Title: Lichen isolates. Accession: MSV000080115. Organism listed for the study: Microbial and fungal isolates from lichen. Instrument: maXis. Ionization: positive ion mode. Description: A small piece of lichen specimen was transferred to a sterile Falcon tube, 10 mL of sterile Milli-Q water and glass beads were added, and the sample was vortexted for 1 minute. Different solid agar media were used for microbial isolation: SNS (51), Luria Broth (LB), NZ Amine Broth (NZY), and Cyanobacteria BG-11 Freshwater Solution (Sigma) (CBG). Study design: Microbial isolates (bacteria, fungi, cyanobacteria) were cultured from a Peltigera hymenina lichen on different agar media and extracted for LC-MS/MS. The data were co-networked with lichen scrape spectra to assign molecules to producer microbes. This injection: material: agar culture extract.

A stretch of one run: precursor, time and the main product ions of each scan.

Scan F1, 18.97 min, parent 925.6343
925.644 100
923.013 24
922.012 57
726.355 8
546.817 12
471.274 8
466.374 16
465.370 9
385.167 9
213.966 9

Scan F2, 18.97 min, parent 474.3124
474.312 100
472.336 19
471.374 8
471.329 15
471.272 13
464.335 9
457.221 8
194.174 12
133.083 8
119.011 9

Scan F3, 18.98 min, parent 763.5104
763.520 100
761.586 13
761.377 11
709.482 10
549.347 10
373.126 11
360.078 10
252.885 11
213.180 11
194.993 10

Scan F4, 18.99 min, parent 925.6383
925.642 100
923.019 16
922.007 62
861.558 7
791.016 10
650.445 7
522.406 7
499.383 11
465.367 13
265.960 10

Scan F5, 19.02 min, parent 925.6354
925.642 100
923.644 7
923.017 22
922.016 66
921.813 7
466.386 10
465.360 15
456.316 7
281.238 7
165.168 8

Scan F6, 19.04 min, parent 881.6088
881.618 100
879.558 7
877.841 7
667.314 7
466.385 9
465.370 8
463.356 11
455.312 15
449.311 7
277.187 9

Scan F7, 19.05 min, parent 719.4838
719.494 100
717.433 8
716.982 7
704.382 7
660.580 8
651.445 7
650.442 8
553.362 10
464.378 7
354.110 7

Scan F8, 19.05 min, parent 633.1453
633.149 100
631.513 14
631.437 22
629.449 7
629.395 6
593.336 6
587.341 7
451.968 7
373.095 6
243.824 6

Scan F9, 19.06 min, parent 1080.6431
1080.656 100
1075.686 4
1073.661 4
1063.630 10
1062.637 11
1059.665 5
1058.646 7
1044.620 4
738.468 5
729.379 4

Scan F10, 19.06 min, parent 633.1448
633.150 100
631.440 19
629.459 4
595.475 5
571.391 4
541.839 3
447.105 3
329.052 3
287.012 4
173.078 3

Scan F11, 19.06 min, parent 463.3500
463.353 100
460.311 7
445.341 5
436.456 5
423.215 5
417.262 4
373.226 4
355.269 10
181.004 6
154.009 7

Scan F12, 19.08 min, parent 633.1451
633.151 100
631.562 3
631.450 13
629.280 2
584.718 2
446.129 3
373.100 3
301.052 2
269.001 2
167.051 2

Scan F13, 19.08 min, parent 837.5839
837.590 100
834.780 7
673.498 7
642.550 7
481.020 7
477.391 7
458.286 6
405.318 6
404.269 7
401.301 6

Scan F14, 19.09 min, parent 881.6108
881.617 100
879.804 10
857.917 14
463.358 48
456.329 10
455.318 29
450.391 12
415.150 11
327.167 9
227.156 10

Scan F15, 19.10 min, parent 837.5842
837.592 100
835.293 4
834.785 5
795.778 4
742.495 5
739.775 5
685.968 4
494.303 4
281.716 4
215.150 4

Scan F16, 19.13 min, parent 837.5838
837.584 100
835.759 6
833.760 7
831.327 6
788.073 6
487.164 5
421.358 6
185.056 5
173.081 5
129.990 6

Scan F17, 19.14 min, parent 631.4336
631.438 100
629.468 14
629.265 14
628.455 52
483.385 10
449.294 10
374.248 10
356.217 10
321.322 10
271.832 10

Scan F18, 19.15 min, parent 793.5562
793.562 100
791.726 12
541.428 5
484.970 5
451.769 5
430.922 4
379.306 5
293.137 4
281.766 4
155.199 4

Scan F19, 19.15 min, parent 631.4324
631.438 100
629.529 9
629.456 20
628.458 28
609.668 7
531.309 7
487.406 7
373.230 8
264.262 7
173.082 12

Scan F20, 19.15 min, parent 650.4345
650.438 100
648.438 22
647.439 37
633.751 9
441.941 9
438.227 30
361.057 10
339.965 9
217.102 9
189.055 12

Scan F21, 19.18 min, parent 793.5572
793.564 100
791.723 18
789.532 5
687.026 5
640.841 5
518.682 7
258.052 6
236.159 5
232.980 5
209.134 6

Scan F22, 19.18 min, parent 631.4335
631.440 100
629.543 9
629.466 26
629.407 12
628.458 27
628.390 10
522.915 9
455.351 9
362.924 9
173.076 17

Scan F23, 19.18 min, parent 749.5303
749.537 100
746.997 6
727.690 6
680.027 7
650.414 6
576.928 6
455.306 9
379.253 7
311.301 6
277.177 6

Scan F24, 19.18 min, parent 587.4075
587.414 100
585.389 8
583.852 10
523.420 9
455.311 9
454.990 9
444.292 9
233.177 11
222.920 9
173.080 15

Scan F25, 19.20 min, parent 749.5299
749.538 100
747.445 4
727.672 4
631.755 4
571.521 4
546.287 3
459.284 3
310.185 4
173.080 4
158.969 3

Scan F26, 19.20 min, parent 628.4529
628.457 100
626.911 28
626.406 27
625.636 33
563.493 45
374.248 42
349.184 27
311.292 49
255.094 30
236.236 29

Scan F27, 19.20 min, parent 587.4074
587.410 100
585.480 12
584.421 10
567.521 7
501.471 7
397.051 7
243.941 7
232.988 7
218.111 7
204.987 8

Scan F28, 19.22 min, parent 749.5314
749.534 100
747.759 4
539.114 4
519.394 4
508.201 4
473.213 4
322.064 4
252.269 4
226.950 4
197.984 4

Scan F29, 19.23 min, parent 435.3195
435.323 100
433.214 14
354.200 8
294.210 9
279.213 6
249.209 16
234.184 6
206.152 7
150.088 6
149.020 10

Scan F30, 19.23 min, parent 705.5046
705.513 100
703.546 4
685.525 4
557.335 3
518.609 4
479.150 4
411.154 3
320.238 3
265.977 4
175.137 4
